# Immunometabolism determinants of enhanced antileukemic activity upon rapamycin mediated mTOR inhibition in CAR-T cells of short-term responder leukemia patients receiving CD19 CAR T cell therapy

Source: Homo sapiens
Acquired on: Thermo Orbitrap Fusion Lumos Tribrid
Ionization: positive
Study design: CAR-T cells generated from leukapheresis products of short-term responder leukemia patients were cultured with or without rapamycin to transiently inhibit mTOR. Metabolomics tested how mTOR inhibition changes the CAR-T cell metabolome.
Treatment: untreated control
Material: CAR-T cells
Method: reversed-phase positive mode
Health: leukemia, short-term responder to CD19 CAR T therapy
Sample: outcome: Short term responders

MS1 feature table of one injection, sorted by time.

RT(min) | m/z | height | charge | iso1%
15.04 | 511.2512 | 3.3e5 | - | -
15.05 | 380.3371 | 2.0e6 | 1 | 32
15.05 | 397.3313 | 1.4e6 | - | -
15.05 | 336.3110 | 7.2e5 | - | -
15.05 | 437.3626 | 5.6e5 | - | -
15.05 | 344.2430 | 5.0e5 | - | -
15.05 | 155.0703 | 3.3e5 | - | -
15.06 | 111.5217 | 8.2e5 | - | -
15.06 | 165.1274 | 5.2e5 | - | -
15.06 | 552.3360 | 4.7e5 | - | -
15.06 | 177.0911 | 4.4e5 | - | -
15.06 | 502.3739 | 3.6e5 | - | -
15.07 | 862.6247 | 8.1e5 | - | -
15.07 | 544.4208 | 5.8e5 | - | -
15.07 | 386.2534 | 5.7e5 | - | -
15.07 | 498.4156 | 4.6e5 | - | -
15.07 | 185.1173 | 4.4e5 | - | -
15.07 | 472.3635 | 4.4e5 | - | -
15.07 | 529.2626 | 4.3e5 | - | -
15.08 | 485.2899 | 2.1e6 | 1 | 36
15.08 | 502.3165 | 1.6e6 | 1 | 43
15.08 | 530.3480 | 1.1e6 | - | -
15.08 | 414.3580 | 9.9e5 | - | -
15.08 | 654.3324 | 9.9e5 | - | -
15.08 | 534.3274 | 7.8e5 | - | -
15.08 | 323.2945 | 6.6e5 | - | -
15.08 | 299.1487 | 6.4e5 | - | -
15.08 | 239.1491 | 6.3e5 | - | -
15.08 | 267.1213 | 5.9e5 | - | -
15.08 | 337.2026 | 5.8e5 | - | -
15.08 | 416.3375 | 5.8e5 | - | -
15.08 | 399.2378 | 5.8e5 | - | -
15.08 | 437.2548 | 5.4e5 | - | -
15.08 | 411.2377 | 4.7e5 | - | -
15.08 | 506.3324 | 4.6e5 | - | -
15.08 | 496.3120 | 4.2e5 | - | -
15.09 | 284.9110 | 6.7e5 | - | -
15.09 | 100.0137 | 5.2e5 | - | -
15.09 | 293.2114 | 4.9e5 | - | -
15.10 | 242.2481 | 6.6e5 | - | -
15.10 | 153.0546 | 6.4e5 | - | -
15.10 | 214.2529 | 5.6e5 | - | -
15.10 | 400.3422 | 5.5e5 | - | -
15.10 | 524.3708 | 5.5e5 | - | -
15.10 | 265.1799 | 4.4e5 | - | -
15.10 | 426.3578 | 3.7e5 | - | -
15.11 | 809.5870 | 1.5e6 | - | -
15.11 | 685.4356 | 1.3e6 | - | -
15.11 | 409.3315 | 9.4e5 | - | -
15.11 | 690.4570 | 8.0e5 | - | -
15.11 | 474.3062 | 5.6e5 | - | -
15.11 | 277.1797 | 5.3e5 | - | -
15.11 | 267.1956 | 4.9e5 | - | -
15.11 | 628.1946 | 4.9e5 | - | -
15.11 | 444.2961 | 4.9e5 | - | -
15.11 | 480.3170 | 4.8e5 | - | -
15.11 | 217.1048 | 4.6e5 | - | -
15.11 | 380.3243 | 4.0e5 | - | -
15.12 | 251.0469 | 8.6e5 | - | -
15.12 | 428.3372 | 7.6e5 | - | -
15.12 | 419.3147 | 7.5e5 | - | -
15.12 | 454.3894 | 7.0e5 | - | -
15.12 | 811.6032 | 6.2e5 | - | -
15.12 | 520.3124 | 5.9e5 | - | -
15.12 | 486.4150 | 4.6e5 | - | -
15.12 | 426.2339 | 3.9e5 | - | -
15.13 | 832.5843 | 7.6e5 | - | -
15.13 | 395.2051 | 7.0e5 | - | -
15.13 | 314.1966 | 5.7e5 | - | -
15.13 | 194.1176 | 4.9e5 | - | -
15.13 | 453.2476 | 4.4e5 | - | -
15.13 | 229.1436 | 3.9e5 | - | -
15.13 | 207.0175 | 3.8e5 | - | -
15.14 | 514.4102 | 7.0e5 | - | -
15.14 | 627.5351 | 5.2e5 | - | -
15.14 | 405.3364 | 4.9e5 | - | -
15.14 | 536.3072 | 4.2e5 | - | -
15.14 | 320.1705 | 6.6e5 | - | -
15.14 | 427.2692 | 5.3e5 | - | -
15.14 | 371.1678 | 5.2e5 | - | -
15.14 | 463.3781 | 5.0e5 | - | -
15.14 | 353.2689 | 4.0e5 | - | -
15.15 | 319.2997 | 1.4e6 | - | -
15.15 | 423.3472 | 9.1e5 | - | -
15.15 | 376.3187 | 8.1e5 | - | -
15.15 | 776.2324 | 7.3e5 | 1 | 63
15.15 | 471.2202 | 6.7e5 | - | -
15.15 | 333.3153 | 6.3e5 | - | -
15.15 | 391.3199 | 5.7e5 | - | -
15.15 | 372.3107 | 4.7e5 | - | -
15.15 | 349.2009 | 4.6e5 | - | -
15.15 | 465.3565 | 4.3e5 | - | -
15.15 | 429.2101 | 4.1e5 | - | -
15.16 | 351.3259 | 1.3e6 | - | -
15.16 | 309.2791 | 6.2e5 | - | -
15.17 | 549.4156 | 6.7e5 | - | -
15.18 | 327.2166 | 6.3e5 | - | -
15.18 | 485.2732 | 4.6e5 | - | -
15.18 | 753.5626 | 4.3e5 | - | -
15.18 | 289.1648 | 4.2e5 | - | -
